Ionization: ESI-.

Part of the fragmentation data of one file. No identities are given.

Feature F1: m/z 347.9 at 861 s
mz	abundance
125.0	125
158.9	5
160.0	54
161.0	296
186.0	8
347.9	999
